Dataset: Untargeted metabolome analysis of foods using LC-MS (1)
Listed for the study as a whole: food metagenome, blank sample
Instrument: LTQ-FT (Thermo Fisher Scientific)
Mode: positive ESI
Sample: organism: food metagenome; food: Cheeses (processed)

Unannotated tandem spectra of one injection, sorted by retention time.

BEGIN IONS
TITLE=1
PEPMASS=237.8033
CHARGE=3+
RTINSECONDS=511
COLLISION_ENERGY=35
320.411 17
319.764 87
290.794 704
283.146 17
281.813 281
271.576 14
255.262 182
246.220 54
232.015 89
231.270 31
226.274 27
221.855 999
219.992 15
219.180 15
216.641 22
215.979 180
214.712 18
206.797 40
203.046 51
175.129 16
146.967 25
103.900 38
END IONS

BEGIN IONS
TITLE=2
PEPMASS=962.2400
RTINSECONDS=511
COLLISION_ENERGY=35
940.420 60
932.050 458
898.385 140
820.257 999
713.321 135
676.251 163
665.474 73
616.614 240
415.343 335
284.698 756
END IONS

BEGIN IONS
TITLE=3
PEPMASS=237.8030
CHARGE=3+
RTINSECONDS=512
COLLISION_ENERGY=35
345.266 14
319.933 74
290.786 746
284.337 11
283.302 28
281.857 336
274.126 11
255.809 16
255.201 129
250.199 12
246.235 55
231.882 121
226.250 18
221.833 999
219.060 11
215.968 200
214.633 18
206.907 42
203.060 60
175.037 16
147.034 16
103.981 44
END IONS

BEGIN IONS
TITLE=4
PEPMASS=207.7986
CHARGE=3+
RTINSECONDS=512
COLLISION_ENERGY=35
431.652 32
286.022 26
244.054 33
202.482 999
198.691 68
191.297 58
190.104 170
185.026 101
180.253 45
179.178 62
177.638 19
166.936 633
162.088 25
152.143 97
151.128 31
146.153 38
144.910 29
134.198 111
133.196 27
97.981 21
89.931 44
88.905 24
END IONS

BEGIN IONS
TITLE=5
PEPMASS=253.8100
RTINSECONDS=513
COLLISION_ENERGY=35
248.183 999
242.177 113
238.906 667
236.040 21
235.130 78
233.844 28
231.242 39
229.839 28
227.959 19
210.164 10
189.205 15
173.951 14
156.097 19
147.031 149
137.941 35
130.067 45
109.989 85
101.940 27
100.906 37
83.971 33
END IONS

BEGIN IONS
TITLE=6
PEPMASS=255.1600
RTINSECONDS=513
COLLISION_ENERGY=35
248.785 111
246.265 999
237.172 47
226.106 49
147.072 11
129.971 10
129.038 13
END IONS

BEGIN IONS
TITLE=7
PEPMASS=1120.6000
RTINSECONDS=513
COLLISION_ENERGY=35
890.281 999
END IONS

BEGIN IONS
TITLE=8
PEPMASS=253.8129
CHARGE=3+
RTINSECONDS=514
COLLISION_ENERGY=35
476.509 39
458.462 155
372.453 35
371.824 36
316.373 480
312.375 104
311.764 405
307.371 433
298.886 131
298.267 481
248.209 999
242.150 36
238.919 585
235.329 40
231.166 61
156.085 49
147.030 119
137.888 36
130.030 61
109.992 74
101.959 32
83.939 34
END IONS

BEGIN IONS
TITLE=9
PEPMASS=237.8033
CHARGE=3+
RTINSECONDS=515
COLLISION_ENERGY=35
390.940 17
321.229 17
319.953 48
292.434 28
291.553 16
290.737 752
286.973 18
283.296 25
281.860 292
259.215 27
255.316 164
231.988 114
226.233 21
221.997 999
220.050 17
216.075 170
214.602 46
206.938 56
202.870 47
147.053 31
142.637 16
104.030 52
END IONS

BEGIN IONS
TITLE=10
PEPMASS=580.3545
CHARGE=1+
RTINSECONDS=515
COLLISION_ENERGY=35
563.569 305
562.424 999
545.676 20
544.336 32
535.452 30
510.504 33
452.218 157
435.531 29
434.516 51
417.340 59
416.297 273
413.465 69
412.482 186
394.227 104
297.206 67
285.236 62
284.204 236
267.238 45
266.245 227
262.242 17
248.055 40
231.143 87
END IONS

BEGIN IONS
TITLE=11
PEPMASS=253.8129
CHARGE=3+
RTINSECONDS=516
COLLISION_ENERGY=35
476.467 62
459.455 54
458.379 155
316.843 121
316.219 393
311.895 386
307.397 468
303.240 52
298.351 731
289.244 70
284.333 39
248.163 999
242.441 43
238.888 666
235.213 51
231.058 32
160.885 42
147.019 131
137.881 40
130.022 59
110.021 62
101.008 29
END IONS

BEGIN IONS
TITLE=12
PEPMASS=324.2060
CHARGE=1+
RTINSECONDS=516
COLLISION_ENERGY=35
268.217 999
212.144 23
END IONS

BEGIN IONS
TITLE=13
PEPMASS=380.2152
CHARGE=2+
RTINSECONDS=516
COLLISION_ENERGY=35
623.380 129
622.395 360
614.551 28
595.426 81
577.415 53
525.364 36
488.934 25
459.369 37
458.456 110
371.473 999
363.331 27
362.319 79
356.723 21
351.493 26
330.540 27
316.847 52
312.334 78
311.706 271
284.244 101
266.322 26
236.151 23
235.300 68
END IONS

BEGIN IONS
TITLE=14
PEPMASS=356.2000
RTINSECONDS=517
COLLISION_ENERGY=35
348.425 20
347.369 999
315.042 17
255.250 40
246.167 31
202.984 50
175.116 41
END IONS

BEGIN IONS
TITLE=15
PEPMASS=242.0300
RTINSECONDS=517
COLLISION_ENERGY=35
236.085 100
230.883 106
224.881 12
224.144 154
220.935 20
218.810 43
213.982 80
211.997 999
203.155 81
200.833 958
197.173 82
167.827 33
155.902 16
129.111 41
70.028 13
END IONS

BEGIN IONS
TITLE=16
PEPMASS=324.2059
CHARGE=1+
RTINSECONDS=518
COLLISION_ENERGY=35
315.424 41
268.209 999
212.114 38
END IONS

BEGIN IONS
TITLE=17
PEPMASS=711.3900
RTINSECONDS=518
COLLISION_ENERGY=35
694.451 43
693.471 516
690.285 83
676.699 47
666.280 287
614.476 42
583.356 199
580.382 32
572.823 29
547.435 999
529.406 46
509.508 499
491.496 129
431.345 43
393.383 44
356.667 78
345.323 58
333.839 97
284.261 107
266.158 50
246.883 53
226.217 157
END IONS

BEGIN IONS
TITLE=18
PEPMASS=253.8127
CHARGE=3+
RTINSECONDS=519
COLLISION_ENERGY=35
494.289 43
459.454 64
458.455 243
348.104 52
317.403 47
316.332 571
311.814 349
308.454 83
307.441 496
299.259 62
298.405 695
294.374 53
284.182 39
248.216 999
242.169 64
239.587 103
238.872 788
206.203 53
147.069 96
138.026 62
130.004 68
109.899 93
END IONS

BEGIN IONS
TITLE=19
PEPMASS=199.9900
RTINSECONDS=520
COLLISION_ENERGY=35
182.948 49
182.041 160
177.214 17
172.071 13
158.849 999
154.171 42
130.022 17
129.058 32
101.127 11
END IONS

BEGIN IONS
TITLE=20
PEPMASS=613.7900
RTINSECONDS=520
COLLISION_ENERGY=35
595.470 999
571.534 609
550.209 556
471.465 429
END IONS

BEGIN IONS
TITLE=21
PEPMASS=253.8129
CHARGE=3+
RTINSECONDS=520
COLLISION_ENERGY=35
476.410 46
458.374 109
316.411 322
312.377 126
311.737 245
307.293 315
303.322 51
298.951 136
298.243 361
289.241 40
248.305 999
242.253 53
239.578 32
238.932 454
235.232 26
231.196 34
160.603 36
147.081 91
137.968 37
130.040 44
110.039 72
101.982 37
END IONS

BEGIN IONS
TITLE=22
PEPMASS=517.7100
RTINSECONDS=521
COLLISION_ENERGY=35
507.962 385
500.268 511
499.184 999
496.220 65
486.009 76
471.127 246
463.479 56
461.515 152
458.437 256
436.161 91
434.465 168
410.862 162
272.184 212
END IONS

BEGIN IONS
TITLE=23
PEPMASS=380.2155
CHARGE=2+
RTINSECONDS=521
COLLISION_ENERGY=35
623.525 124
622.426 322
613.565 22
596.490 45
595.515 80
577.366 40
525.504 34
519.412 27
488.867 22
458.474 74
371.388 999
369.465 44
363.386 21
362.536 105
317.915 26
316.184 29
311.831 412
307.181 41
303.044 32
284.161 41
235.105 86
147.143 20
END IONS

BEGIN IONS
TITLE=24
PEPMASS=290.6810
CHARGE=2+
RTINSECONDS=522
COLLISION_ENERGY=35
452.332 20
434.411 10
416.352 32
281.784 999
255.229 14
246.123 21
129.130 11
END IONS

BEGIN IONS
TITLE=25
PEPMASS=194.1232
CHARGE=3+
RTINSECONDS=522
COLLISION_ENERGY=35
363.331 19
345.378 26
266.224 15
255.284 999
247.282 40
246.326 565
231.237 17
226.775 36
226.116 12
217.807 70
208.553 31
206.845 13
203.690 35
188.465 96
182.162 24
173.132 32
170.291 13
168.980 11
147.060 47
142.613 10
130.144 18
129.083 18
END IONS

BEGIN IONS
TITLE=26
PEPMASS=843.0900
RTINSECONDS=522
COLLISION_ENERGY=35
813.148 601
790.237 999
779.009 234
610.857 188
568.889 177
547.818 143
END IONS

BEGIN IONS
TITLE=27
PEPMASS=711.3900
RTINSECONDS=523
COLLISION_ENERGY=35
693.444 739
623.617 244
583.430 437
547.272 122
491.452 423
243.918 999
END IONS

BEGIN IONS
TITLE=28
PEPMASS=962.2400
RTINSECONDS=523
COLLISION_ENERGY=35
946.877 999
944.097 319
926.136 309
922.747 619
626.666 210
436.268 78
END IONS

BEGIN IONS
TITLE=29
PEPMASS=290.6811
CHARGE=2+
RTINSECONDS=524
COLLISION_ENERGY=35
452.270 24
434.326 14
416.369 22
281.789 999
255.237 20
246.383 21
129.031 11
END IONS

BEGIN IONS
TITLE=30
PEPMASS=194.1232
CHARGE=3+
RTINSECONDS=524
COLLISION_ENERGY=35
363.284 21
345.236 37
284.324 16
266.168 17
255.332 999
248.095 12
246.346 567
227.327 12
226.524 61
218.323 10
217.711 58
208.592 25
206.622 22
203.712 29
188.309 61
182.107 23
173.229 23
170.706 12
147.109 45
142.585 17
130.107 13
129.125 11
END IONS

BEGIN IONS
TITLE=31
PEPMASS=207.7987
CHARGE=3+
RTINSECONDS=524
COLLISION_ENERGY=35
285.331 146
284.288 175
274.875 92
266.548 162
202.441 98
199.132 236
198.327 605
191.174 154
189.877 412
189.229 179
181.102 73
178.764 69
167.009 510
162.351 67
153.965 66
152.058 151
151.053 999
144.959 468
133.110 235
129.037 149
111.044 94
88.893 86
END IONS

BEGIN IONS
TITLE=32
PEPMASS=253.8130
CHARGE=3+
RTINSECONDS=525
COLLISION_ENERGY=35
476.276 34
459.330 25
458.379 100
371.853 24
316.340 480
311.926 409
307.340 415
303.279 28
299.417 32
298.396 636
289.467 27
284.285 26
248.194 999
242.111 57
238.910 496
235.156 58
233.759 34
146.947 104
137.944 36
129.983 29
109.986 69
102.038 27
END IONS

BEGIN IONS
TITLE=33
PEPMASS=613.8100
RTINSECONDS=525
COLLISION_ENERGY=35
596.640 375
595.371 999
591.188 176
569.853 353
515.324 87
393.413 160
376.166 101
357.962 100
END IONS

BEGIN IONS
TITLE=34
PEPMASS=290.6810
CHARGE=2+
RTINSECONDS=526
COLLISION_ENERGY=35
452.306 20
416.383 19
281.816 999
255.323 19
246.281 17
END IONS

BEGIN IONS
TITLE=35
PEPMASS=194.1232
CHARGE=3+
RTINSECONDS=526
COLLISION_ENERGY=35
363.190 15
345.258 32
266.270 12
255.274 999
247.307 16
246.324 521
226.467 52
218.316 10
217.622 74
208.722 26
206.654 15
203.598 21
188.353 83
173.184 18
170.547 12
147.076 52
142.484 18
130.030 19
129.127 11
END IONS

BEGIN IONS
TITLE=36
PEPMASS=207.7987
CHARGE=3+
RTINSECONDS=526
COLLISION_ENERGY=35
285.143 455
284.162 303
267.218 271
266.077 140
258.292 163
242.111 108
202.394 118
201.490 120
198.563 414
190.477 139
189.650 999
180.065 218
179.104 104
166.850 549
160.912 115
151.003 998
144.965 251
139.746 104
133.004 506
129.006 221
88.723 170
83.975 110
END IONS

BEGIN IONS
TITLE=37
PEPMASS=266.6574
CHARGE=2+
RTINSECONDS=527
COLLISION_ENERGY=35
404.397 28
387.326 35
386.267 34
369.289 22
260.656 16
258.244 999
249.426 38
248.244 11
240.154 26
147.065 17
129.081 24
END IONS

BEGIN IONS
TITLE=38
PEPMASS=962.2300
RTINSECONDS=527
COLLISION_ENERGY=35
926.460 999
907.936 627
553.086 498
481.359 553
END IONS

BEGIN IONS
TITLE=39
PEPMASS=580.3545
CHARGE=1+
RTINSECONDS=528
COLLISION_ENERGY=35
562.549 999
561.912 26
545.470 32
544.296 26
509.594 24
491.392 13
475.212 10
452.375 156
434.445 51
416.253 336
412.322 212
398.472 21
394.367 105
297.255 63
284.227 234
279.207 10
266.277 324
248.307 61
231.154 60
END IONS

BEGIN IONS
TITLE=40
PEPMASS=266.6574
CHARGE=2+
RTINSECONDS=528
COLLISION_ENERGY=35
404.403 34
387.281 30
386.270 28
369.241 27
258.224 999
249.353 27
248.198 12
239.917 18
147.082 12
129.063 13
END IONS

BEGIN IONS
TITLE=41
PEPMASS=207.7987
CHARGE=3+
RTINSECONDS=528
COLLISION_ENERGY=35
286.314 263
285.269 460
284.199 265
267.089 142
266.225 247
259.295 142
251.387 101
250.221 345
249.201 178
201.227 549
198.396 638
189.420 907
180.409 202
167.052 446
162.156 110
150.935 999
147.056 157
144.986 293
132.964 222
129.024 188
109.866 103
83.881 128
END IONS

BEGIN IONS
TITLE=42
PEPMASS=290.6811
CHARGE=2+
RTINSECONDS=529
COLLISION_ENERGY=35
452.392 20
434.278 12
416.324 19
282.786 12
281.856 999
255.133 13
246.185 13
END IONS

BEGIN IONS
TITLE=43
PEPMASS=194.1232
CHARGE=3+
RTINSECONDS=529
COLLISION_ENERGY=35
381.393 18
363.301 21
345.353 27
266.158 11
256.355 17
255.310 999
247.244 23
246.376 538
227.284 19
226.557 69
217.673 82
208.831 17
206.610 17
203.607 22
188.967 20
188.345 99
173.180 14
170.626 14
147.040 55
142.577 13
130.077 10
129.020 13
END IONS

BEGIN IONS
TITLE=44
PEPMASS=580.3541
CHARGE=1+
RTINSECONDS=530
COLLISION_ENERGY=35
562.514 999
545.584 24
544.347 18
538.219 13
509.446 29
452.395 72
434.345 73
416.293 278
412.415 183
398.333 14
394.345 148
297.275 58
284.145 283
279.258 35
266.244 294
248.124 81
231.232 123
END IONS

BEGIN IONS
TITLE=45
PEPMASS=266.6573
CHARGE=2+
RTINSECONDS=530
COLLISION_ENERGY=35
404.351 34
387.314 39
386.314 34
369.299 29
258.186 999
249.499 20
240.218 13
147.090 18
129.065 14
END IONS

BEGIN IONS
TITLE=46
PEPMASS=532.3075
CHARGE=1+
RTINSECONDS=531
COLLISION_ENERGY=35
516.612 27
515.396 117
514.388 999
509.902 14
497.434 94
496.426 10
491.024 11
488.655 10
479.258 23
414.224 26
404.307 578
387.268 226
386.230 360
370.349 13
369.267 66
368.326 180
351.385 34
259.173 58
258.226 113
240.229 116
239.192 81
222.249 19
END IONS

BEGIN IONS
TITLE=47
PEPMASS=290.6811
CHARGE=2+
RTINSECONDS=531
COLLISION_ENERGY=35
452.404 19
416.430 25
282.786 28
281.836 999
255.191 16
246.284 18
129.016 11
END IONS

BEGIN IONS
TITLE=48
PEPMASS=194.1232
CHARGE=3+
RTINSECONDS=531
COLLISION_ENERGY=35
363.315 26
345.324 26
284.293 12
266.108 11
256.337 41
255.306 999
247.241 31
246.348 527
227.173 14
226.525 80
218.190 20
217.522 67
208.625 19
206.702 36
203.637 34
188.377 104
173.318 12
170.756 19
169.067 15
147.110 49
142.852 17
129.156 20
END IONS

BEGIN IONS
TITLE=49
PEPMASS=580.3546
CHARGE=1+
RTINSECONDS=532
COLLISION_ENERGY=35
562.417 999
545.527 22
544.321 32
509.391 25
493.350 20
452.354 135
434.464 95
416.337 295
412.280 143
398.384 17
394.428 93
297.255 75
284.155 282
279.270 26
266.279 340
249.260 11
248.139 54
231.216 123
END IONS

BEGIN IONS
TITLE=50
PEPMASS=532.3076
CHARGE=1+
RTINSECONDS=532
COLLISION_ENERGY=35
515.492 45
514.392 999
497.361 117
496.442 26
479.584 13
414.448 24
404.357 633
387.324 226
386.313 460
369.344 73
368.201 164
351.296 34
276.278 75
259.129 25
258.153 104
257.289 104
241.226 12
240.193 122
239.174 84
222.028 14
END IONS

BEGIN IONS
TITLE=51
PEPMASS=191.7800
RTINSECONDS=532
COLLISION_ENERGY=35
186.114 414
185.198 118
175.187 343
174.165 999
163.879 478
163.125 655
149.999 603
121.989 105
121.066 226
115.100 106
114.004 180
END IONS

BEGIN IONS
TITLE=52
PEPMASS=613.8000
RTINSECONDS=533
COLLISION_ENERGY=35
606.209 587
595.170 333
589.894 999
567.022 75
526.605 75
485.261 253
398.222 86
322.400 154
END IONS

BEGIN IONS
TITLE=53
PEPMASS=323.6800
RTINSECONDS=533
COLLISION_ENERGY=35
315.324 732
307.373 21
297.701 14
268.257 999
266.800 43
261.213 20
258.139 22
212.147 26
132.986 13
129.074 18
END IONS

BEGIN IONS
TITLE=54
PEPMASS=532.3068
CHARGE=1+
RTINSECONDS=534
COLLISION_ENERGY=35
520.535 19
515.543 81
514.366 999
512.839 10
508.724 11
497.422 168
414.366 30
404.340 549
387.359 390
386.227 499
369.218 42
368.319 191
276.213 71
259.165 26
258.154 107
257.253 55
241.206 10
240.124 99
239.206 50
222.063 18
END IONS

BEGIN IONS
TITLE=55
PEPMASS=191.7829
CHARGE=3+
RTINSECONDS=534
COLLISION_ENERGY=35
252.143 68
251.354 232
250.725 999
234.959 76
209.061 158
180.599 84
179.574 210
176.967 54
176.105 42
174.033 393
173.085 202
168.230 232
164.103 61
150.977 116
150.074 179
149.229 98
146.967 43
146.152 48
145.179 89
135.278 117
119.016 118
84.057 66
END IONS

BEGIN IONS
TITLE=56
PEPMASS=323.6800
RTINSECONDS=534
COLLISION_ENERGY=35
317.659 13
315.314 909
307.316 19
298.276 24
268.179 999
266.947 54
258.124 26
240.088 13
222.146 13
184.070 11
129.174 21
END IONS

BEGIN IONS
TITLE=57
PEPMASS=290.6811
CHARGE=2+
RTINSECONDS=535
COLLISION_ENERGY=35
452.361 18
434.366 11
416.300 22
282.752 15
281.863 999
255.340 16
246.436 14
END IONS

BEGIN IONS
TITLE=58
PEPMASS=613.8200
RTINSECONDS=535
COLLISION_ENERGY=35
596.434 473
581.393 678
577.372 359
569.159 284
565.562 181
560.625 271
523.064 999
515.266 770
449.219 158
394.750 119
279.130 140
END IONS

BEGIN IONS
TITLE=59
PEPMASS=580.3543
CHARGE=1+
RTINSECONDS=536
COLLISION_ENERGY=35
563.477 300
562.415 999
545.411 29
544.497 35
509.484 28
453.315 23
452.311 121
434.327 61
417.319 50
416.393 193
413.295 41
412.337 208
395.318 27
394.393 163
297.277 58
285.165 70
284.198 300
279.128 32
267.186 57
266.155 368
248.122 101
231.115 103
END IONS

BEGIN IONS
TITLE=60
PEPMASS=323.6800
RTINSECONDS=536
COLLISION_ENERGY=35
315.323 851
307.284 28
297.961 13
268.168 999
266.730 32
261.240 12
258.233 13
212.123 41
133.020 16
129.041 25
END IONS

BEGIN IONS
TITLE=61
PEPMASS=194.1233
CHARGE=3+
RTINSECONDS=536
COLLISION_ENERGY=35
393.431 11
363.338 32
345.325 30
266.233 22
256.289 37
255.272 999
247.128 35
246.349 544
237.484 11
227.232 16
226.446 67
217.730 51
208.671 31
206.657 43
203.726 31
188.452 116
173.178 28
168.968 14
147.155 54
142.659 20
130.012 20
129.082 19
END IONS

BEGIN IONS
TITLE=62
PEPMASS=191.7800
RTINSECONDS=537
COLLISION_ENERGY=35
186.237 999
182.038 237
180.003 363
178.074 559
177.177 912
174.860 404
174.105 919
173.007 379
159.156 205
156.082 674
150.941 112
150.086 432
147.845 289
147.075 188
144.143 128
118.957 531
111.922 305
109.124 172
END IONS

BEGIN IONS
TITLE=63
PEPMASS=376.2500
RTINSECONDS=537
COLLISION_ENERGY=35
367.946 71
360.711 68
358.392 222
340.991 18
340.343 183
317.314 27
314.766 23
314.021 18
295.908 11
248.231 149
230.188 999
212.223 70
195.184 32
187.036 29
186.200 12
185.099 45
147.064 58
129.033 91
END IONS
